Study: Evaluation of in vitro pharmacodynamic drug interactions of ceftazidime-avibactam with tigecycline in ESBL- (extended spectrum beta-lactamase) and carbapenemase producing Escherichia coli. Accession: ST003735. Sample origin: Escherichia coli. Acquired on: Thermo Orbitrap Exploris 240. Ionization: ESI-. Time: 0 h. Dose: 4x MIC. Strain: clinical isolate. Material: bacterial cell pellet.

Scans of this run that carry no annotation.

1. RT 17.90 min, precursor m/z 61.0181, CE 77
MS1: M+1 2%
{"mzs": [61.0181],
 "intensities": [100]}

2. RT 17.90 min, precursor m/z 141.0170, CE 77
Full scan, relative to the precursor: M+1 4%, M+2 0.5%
{"mzs": [59.0139],
 "intensities": [100]}

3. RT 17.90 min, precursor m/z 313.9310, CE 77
{"mzs": [61.9885, 263.5657, 97.6193, 76.6746, 95.1864, 108.6478, 145.9260, 211.6440],
 "intensities": [100, 9, 8, 8, 8, 8, 8, 8]}

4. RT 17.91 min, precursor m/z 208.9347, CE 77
{"mzs": [50.5266, 96.1239, 186.1084],
 "intensities": [100, 87, 85]}

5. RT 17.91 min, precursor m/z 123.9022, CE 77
{"mzs": [123.9022, 41.0147, 82.0415, 94.0299, 87.9154],
 "intensities": [100, 8, 6, 4, 4]}

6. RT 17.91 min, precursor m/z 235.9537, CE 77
{"mzs": [59.0139, 232.7891, 50.9751, 137.1243],
 "intensities": [100, 89, 67, 62]}

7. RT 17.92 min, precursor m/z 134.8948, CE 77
{"mzs": [134.8947, 99.9262, 98.8857, 49.9565, 42.0023],
 "intensities": [100, 14, 5, 5, 5]}

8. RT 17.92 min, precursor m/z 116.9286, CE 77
{"mzs": [116.9287, 99.9259, 73.0298],
 "intensities": [100, 38, 3]}

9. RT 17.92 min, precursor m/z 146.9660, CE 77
{"mzs": [61.9884, 50.8056, 119.8986, 102.6609, 51.7742, 95.0127, 105.3247],
 "intensities": [100, 4, 4, 4, 4, 4, 3]}

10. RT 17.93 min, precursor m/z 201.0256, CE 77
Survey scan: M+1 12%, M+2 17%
{"mzs": [59.0139, 201.0250, 76.9702, 80.8727, 157.0370, 73.9339, 93.9041],
 "intensities": [100, 6, 6, 6, 6, 5, 5]}

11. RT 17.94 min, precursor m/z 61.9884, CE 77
{"mzs": [61.9884, 45.9935],
 "intensities": [100, 6]}

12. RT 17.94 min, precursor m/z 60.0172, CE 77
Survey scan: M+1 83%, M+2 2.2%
{"mzs": [60.0173],
 "intensities": [100]}

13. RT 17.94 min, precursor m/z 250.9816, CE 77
{"mzs": [98.8542, 131.4236, 74.5871, 55.4902, 59.4168, 123.9703, 115.5634, 51.6808],
 "intensities": [100, 100, 99, 97, 97, 89, 89, 87]}

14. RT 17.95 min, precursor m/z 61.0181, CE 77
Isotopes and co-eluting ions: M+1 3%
{"mzs": [61.0181, 60.9934],
 "intensities": [100, 1]}

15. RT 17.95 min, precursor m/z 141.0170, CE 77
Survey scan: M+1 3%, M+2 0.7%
{"mzs": [59.0139],
 "intensities": [100]}

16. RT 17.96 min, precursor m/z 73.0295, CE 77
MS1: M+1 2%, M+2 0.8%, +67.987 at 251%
{"mzs": [73.0296, 55.2597],
 "intensities": [100, 6]}

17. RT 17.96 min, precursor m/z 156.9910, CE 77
{"mzs": [59.0140, 61.2228, 44.2055, 86.3012, 131.7822, 148.4345, 67.8417],
 "intensities": [100, 15, 14, 13, 13, 13, 12]}

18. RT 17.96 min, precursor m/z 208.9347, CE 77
{"mzs": [154.9459, 199.8444, 59.3114, 122.3612],
 "intensities": [100, 95, 88, 88]}

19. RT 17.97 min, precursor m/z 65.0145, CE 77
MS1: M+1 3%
{"mzs": [65.0146, 40.5125],
 "intensities": [100, 2]}

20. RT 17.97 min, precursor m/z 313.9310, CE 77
{"mzs": [61.9884, 155.1703, 62.2470, 77.5723],
 "intensities": [100, 8, 7, 7]}

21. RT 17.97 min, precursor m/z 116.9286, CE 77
{"mzs": [116.9287, 99.9260, 73.0296, 45.2700, 61.1382, 60.6416, 43.0824],
 "intensities": [100, 34, 3, 1, 1, 1, 1]}

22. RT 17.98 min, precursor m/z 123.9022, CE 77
{"mzs": [123.9023, 82.0412, 94.0301, 41.0146, 42.0658],
 "intensities": [100, 7, 7, 7, 5]}

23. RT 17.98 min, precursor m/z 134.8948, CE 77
{"mzs": [134.8947, 99.9262, 54.0086],
 "intensities": [100, 21, 5]}

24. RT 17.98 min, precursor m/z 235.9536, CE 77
{"mzs": [76.5575, 226.0653, 104.5468, 96.5200, 187.4546, 77.9095, 75.3198, 161.3221],
 "intensities": [100, 98, 96, 94, 90, 89, 83, 80]}

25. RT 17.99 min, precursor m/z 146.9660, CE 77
{"mzs": [61.9884, 45.9935, 83.1159],
 "intensities": [100, 5, 3]}

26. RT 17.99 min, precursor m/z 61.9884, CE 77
{"mzs": [61.9884, 45.9935],
 "intensities": [100, 6]}

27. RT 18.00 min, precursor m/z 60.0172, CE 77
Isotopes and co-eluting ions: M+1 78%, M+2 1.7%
{"mzs": [60.0173],
 "intensities": [100]}

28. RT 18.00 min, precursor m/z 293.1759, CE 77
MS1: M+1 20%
{"mzs": [221.1553, 220.1472, 236.1053, 274.8829, 71.0142, 99.9932, 249.1865, 192.1169],
 "intensities": [100, 52, 49, 29, 9, 9, 9, 7]}

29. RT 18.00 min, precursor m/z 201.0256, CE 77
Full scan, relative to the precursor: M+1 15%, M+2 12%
{"mzs": [59.0139, 166.1848, 201.0274, 72.9718, 50.0473, 183.1016],
 "intensities": [100, 10, 10, 10, 8, 7]}

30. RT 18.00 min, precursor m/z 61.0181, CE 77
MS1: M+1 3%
{"mzs": [61.0181, 60.9931],
 "intensities": [100, 1]}

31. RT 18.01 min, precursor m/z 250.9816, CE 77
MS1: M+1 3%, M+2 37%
{"mzs": [91.7679, 153.0726, 60.5537, 77.0257, 64.0597],
 "intensities": [100, 96, 90, 89, 89]}

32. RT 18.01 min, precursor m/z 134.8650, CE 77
{"mzs": [134.8657, 99.9262, 116.0424],
 "intensities": [100, 13, 4]}

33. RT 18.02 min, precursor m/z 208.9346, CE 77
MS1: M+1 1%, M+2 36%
{"mzs": [100.8281, 89.5611, 163.1184, 111.8970, 100.1161],
 "intensities": [100, 94, 89, 88, 79]}

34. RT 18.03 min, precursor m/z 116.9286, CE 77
{"mzs": [116.9286, 99.9259, 73.0298, 69.9616, 52.9681],
 "intensities": [100, 36, 2, 1, 1]}

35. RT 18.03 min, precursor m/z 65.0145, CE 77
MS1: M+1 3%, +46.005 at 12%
{"mzs": [65.0146, 64.0066],
 "intensities": [100, 4]}

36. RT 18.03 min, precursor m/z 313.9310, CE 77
{"mzs": [61.9884, 184.9137, 61.0708, 232.2452],
 "intensities": [100, 9, 9, 8]}

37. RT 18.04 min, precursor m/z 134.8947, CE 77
{"mzs": [134.8948, 99.9262, 50.0798, 82.9477],
 "intensities": [100, 13, 4, 4]}

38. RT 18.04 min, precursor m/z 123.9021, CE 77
{"mzs": [123.9022, 94.0302, 41.0146],
 "intensities": [100, 12, 8]}

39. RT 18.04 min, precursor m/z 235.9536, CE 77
{"mzs": [62.3212, 188.5987, 67.4691, 153.8114, 67.3336],
 "intensities": [100, 81, 75, 74, 71]}

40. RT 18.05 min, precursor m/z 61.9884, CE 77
{"mzs": [61.9884, 45.9935],
 "intensities": [100, 7]}

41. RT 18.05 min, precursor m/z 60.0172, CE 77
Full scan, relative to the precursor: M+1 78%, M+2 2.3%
{"mzs": [60.0173],
 "intensities": [100]}

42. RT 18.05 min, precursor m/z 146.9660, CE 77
{"mzs": [61.9885, 45.9936, 109.8901, 70.0428],
 "intensities": [100, 5, 5, 3]}

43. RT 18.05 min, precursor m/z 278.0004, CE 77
{"mzs": [73.7600, 186.8273, 61.9884, 68.9710],
 "intensities": [100, 98, 96, 96]}

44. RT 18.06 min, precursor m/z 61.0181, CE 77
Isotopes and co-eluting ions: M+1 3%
{"mzs": [61.0181],
 "intensities": [100]}

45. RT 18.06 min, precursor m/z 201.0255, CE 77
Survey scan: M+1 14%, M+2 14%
{"mzs": [59.0139, 63.5343, 55.6112, 174.3126, 57.2879, 58.0516],
 "intensities": [100, 8, 7, 7, 7, 6]}

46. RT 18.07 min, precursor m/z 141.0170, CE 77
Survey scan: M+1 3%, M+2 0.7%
{"mzs": [59.0139],
 "intensities": [100]}

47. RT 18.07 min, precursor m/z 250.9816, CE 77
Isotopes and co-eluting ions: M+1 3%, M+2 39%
{"mzs": [248.6698, 129.4314],
 "intensities": [100, 74]}

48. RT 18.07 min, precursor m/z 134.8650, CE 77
{"mzs": [134.8656, 99.9261, 123.3485, 40.3188, 57.7229],
 "intensities": [100, 14, 3, 3, 3]}

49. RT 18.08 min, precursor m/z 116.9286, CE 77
{"mzs": [116.9287, 99.9260, 73.0295, 75.0241],
 "intensities": [100, 38, 2, 1]}

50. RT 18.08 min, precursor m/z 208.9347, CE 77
{"mzs": [119.4628, 94.9299, 170.7380, 48.3323, 56.2225, 65.6540],
 "intensities": [100, 94, 84, 82, 72, 71]}

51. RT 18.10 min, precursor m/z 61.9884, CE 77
{"mzs": [61.9885, 45.9935],
 "intensities": [100, 7]}

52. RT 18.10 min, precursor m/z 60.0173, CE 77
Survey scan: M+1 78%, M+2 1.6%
{"mzs": [60.0173, 59.9856],
 "intensities": [100, 1]}

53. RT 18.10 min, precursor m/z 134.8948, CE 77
{"mzs": [134.8948, 99.9260, 129.8365, 89.9978],
 "intensities": [100, 13, 4, 3]}

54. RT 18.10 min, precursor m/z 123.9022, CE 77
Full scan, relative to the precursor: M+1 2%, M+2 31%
{"mzs": [123.9022, 94.0303, 51.3616, 121.9996],
 "intensities": [100, 6, 4, 4]}

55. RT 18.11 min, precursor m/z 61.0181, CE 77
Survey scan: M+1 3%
{"mzs": [61.0182],
 "intensities": [100]}

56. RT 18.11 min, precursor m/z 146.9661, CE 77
{"mzs": [61.9884, 130.9532, 51.3057, 75.1729, 47.8573],
 "intensities": [100, 5, 3, 3, 3]}

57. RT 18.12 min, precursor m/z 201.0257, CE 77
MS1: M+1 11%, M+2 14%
{"mzs": [59.0140, 59.6175, 94.2791, 48.8996, 153.5870, 83.5589, 96.3503, 118.3073, 185.0526],
 "intensities": [100, 14, 13, 13, 12, 12, 12, 11, 11]}

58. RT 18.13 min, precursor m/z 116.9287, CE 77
{"mzs": [116.9287, 99.9259, 52.9946, 78.1753],
 "intensities": [100, 39, 1, 1]}

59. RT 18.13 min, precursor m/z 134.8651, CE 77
{"mzs": [134.8656, 99.9261],
 "intensities": [100, 11]}

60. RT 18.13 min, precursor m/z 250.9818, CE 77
{"mzs": [152.1590, 233.7814, 245.0282, 67.0620],
 "intensities": [100, 88, 88, 83]}

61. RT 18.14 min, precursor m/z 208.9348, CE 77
{"mzs": [50.5359, 53.0335, 49.3151, 69.9774, 130.7817, 48.9300],
 "intensities": [100, 98, 96, 94, 94, 91]}

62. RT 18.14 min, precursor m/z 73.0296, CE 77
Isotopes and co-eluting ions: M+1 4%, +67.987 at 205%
{"mzs": [73.0296, 64.6754],
 "intensities": [100, 5]}

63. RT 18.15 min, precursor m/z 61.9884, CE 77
{"mzs": [61.9885, 45.9935],
 "intensities": [100, 7]}

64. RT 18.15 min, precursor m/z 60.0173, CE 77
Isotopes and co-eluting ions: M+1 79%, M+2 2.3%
{"mzs": [60.0173, 59.9856],
 "intensities": [100, 1]}

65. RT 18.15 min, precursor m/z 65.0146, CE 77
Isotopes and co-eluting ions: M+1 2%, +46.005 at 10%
{"mzs": [65.0146, 64.0068],
 "intensities": [100, 4]}

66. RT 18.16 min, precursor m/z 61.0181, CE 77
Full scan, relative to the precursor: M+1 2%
{"mzs": [61.0181],
 "intensities": [100]}

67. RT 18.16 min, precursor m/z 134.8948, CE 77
{"mzs": [134.8947, 99.9259, 109.0685, 110.8875, 91.0813, 51.9589, 124.8498, 93.9872],
 "intensities": [100, 12, 4, 3, 3, 3, 3, 3]}

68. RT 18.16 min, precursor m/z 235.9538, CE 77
{"mzs": [175.3201, 107.7023, 60.8472, 140.4369, 115.6095, 135.3501],
 "intensities": [100, 91, 91, 89, 88, 80]}

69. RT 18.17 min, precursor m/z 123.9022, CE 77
{"mzs": [123.9022, 41.0146, 82.0412, 94.0302, 41.0169, 116.9826],
 "intensities": [100, 14, 12, 10, 5, 4]}

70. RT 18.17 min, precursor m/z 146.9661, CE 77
{"mzs": [61.9885, 57.9755, 82.4094, 90.9276, 102.7301, 138.6696, 41.2026, 41.2052],
 "intensities": [100, 4, 4, 4, 4, 3, 3, 3]}

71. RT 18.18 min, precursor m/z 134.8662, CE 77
{"mzs": [134.8657, 99.9260, 42.0078, 103.0657, 94.0748],
 "intensities": [100, 14, 3, 3, 2]}

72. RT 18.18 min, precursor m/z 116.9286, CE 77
{"mzs": [116.9287, 99.9259, 73.0296, 94.9350, 40.9719],
 "intensities": [100, 33, 2, 1, 1]}

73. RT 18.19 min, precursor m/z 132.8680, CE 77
{"mzs": [132.8680, 115.0038, 71.0140],
 "intensities": [100, 18, 12]}

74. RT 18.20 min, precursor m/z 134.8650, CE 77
{"mzs": [134.8656, 99.9259],
 "intensities": [100, 11]}

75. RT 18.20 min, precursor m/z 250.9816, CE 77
{"mzs": [106.7690, 85.1717],
 "intensities": [100, 88]}

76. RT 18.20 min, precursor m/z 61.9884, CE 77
{"mzs": [61.9885, 45.9935],
 "intensities": [100, 7]}

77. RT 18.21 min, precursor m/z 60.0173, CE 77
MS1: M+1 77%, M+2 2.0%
{"mzs": [60.0173, 59.9855],
 "intensities": [100, 1]}

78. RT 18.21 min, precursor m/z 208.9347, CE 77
{"mzs": [67.5874, 70.7969, 48.7066],
 "intensities": [100, 97, 95]}

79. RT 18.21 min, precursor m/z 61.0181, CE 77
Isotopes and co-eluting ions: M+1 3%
{"mzs": [61.0182, 60.9932],
 "intensities": [100, 1]}

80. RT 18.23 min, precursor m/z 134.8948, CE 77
{"mzs": [134.8947, 99.9258],
 "intensities": [100, 11]}

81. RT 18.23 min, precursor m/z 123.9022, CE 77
{"mzs": [123.9023, 41.0147, 82.0418, 69.9331, 82.0298],
 "intensities": [100, 13, 7, 4, 4]}

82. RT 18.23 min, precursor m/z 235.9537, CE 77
{"mzs": [52.4701, 99.4594],
 "intensities": [100, 100]}

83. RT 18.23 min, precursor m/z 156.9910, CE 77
{"mzs": [59.0138, 130.0415, 73.9848],
 "intensities": [100, 31, 18]}

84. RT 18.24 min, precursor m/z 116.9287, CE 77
{"mzs": [116.9287, 99.9259, 73.0298, 41.9383],
 "intensities": [100, 35, 1, 1]}

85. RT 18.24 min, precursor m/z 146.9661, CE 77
{"mzs": [61.9885, 43.8495, 45.9936, 70.2454, 43.8580, 91.2297, 67.0994, 68.7350],
 "intensities": [100, 5, 5, 5, 5, 5, 4, 4]}

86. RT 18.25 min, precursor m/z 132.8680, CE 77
{"mzs": [132.8681, 115.0041, 71.0139],
 "intensities": [100, 16, 10]}

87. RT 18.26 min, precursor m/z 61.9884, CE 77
{"mzs": [61.9885, 45.9935],
 "intensities": [100, 7]}

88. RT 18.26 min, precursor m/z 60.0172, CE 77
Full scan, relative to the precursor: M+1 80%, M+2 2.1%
{"mzs": [60.0173, 59.9854],
 "intensities": [100, 1]}

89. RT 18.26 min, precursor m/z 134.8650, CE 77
{"mzs": [134.8656, 99.9260, 41.9747, 126.8563],
 "intensities": [100, 10, 3, 2]}

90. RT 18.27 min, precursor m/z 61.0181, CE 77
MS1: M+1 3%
{"mzs": [61.0181, 60.9932],
 "intensities": [100, 1]}

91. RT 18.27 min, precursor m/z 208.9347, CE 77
{"mzs": [118.6288, 63.0780, 112.1101, 101.2563, 83.8973, 120.8256, 56.6849, 176.6617, 53.4948, 74.5666],
 "intensities": [100, 92, 89, 88, 87, 87, 84, 81, 80, 80]}

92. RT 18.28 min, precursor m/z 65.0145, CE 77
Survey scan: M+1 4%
{"mzs": [65.0146, 46.2094],
 "intensities": [100, 1]}

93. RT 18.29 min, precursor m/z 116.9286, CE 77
{"mzs": [116.9287, 99.9259, 93.5856, 75.8514],
 "intensities": [100, 40, 1, 1]}

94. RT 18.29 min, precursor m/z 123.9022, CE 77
{"mzs": [123.9023, 41.0146, 82.0412, 82.0302, 94.0303, 78.8878, 78.9330],
 "intensities": [100, 15, 13, 9, 6, 4, 4]}

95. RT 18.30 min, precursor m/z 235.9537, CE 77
{"mzs": [141.3707, 76.6100, 105.4638, 99.7733, 84.7980],
 "intensities": [100, 93, 81, 81, 78]}

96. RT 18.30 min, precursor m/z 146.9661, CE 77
{"mzs": [61.9885, 47.3602, 121.8037, 118.5871],
 "intensities": [100, 6, 5, 4]}

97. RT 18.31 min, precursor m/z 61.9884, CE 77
{"mzs": [61.9885, 45.9935],
 "intensities": [100, 6]}

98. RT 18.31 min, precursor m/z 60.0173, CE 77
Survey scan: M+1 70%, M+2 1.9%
{"mzs": [60.0173, 59.9855],
 "intensities": [100, 1]}

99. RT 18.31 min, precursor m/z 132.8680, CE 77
{"mzs": [132.8681, 115.0040, 71.0140, 65.0145, 115.9204],
 "intensities": [100, 9, 6, 4, 3]}

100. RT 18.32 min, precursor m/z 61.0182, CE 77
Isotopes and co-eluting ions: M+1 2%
{"mzs": [61.0182, 60.9931],
 "intensities": [100, 1]}
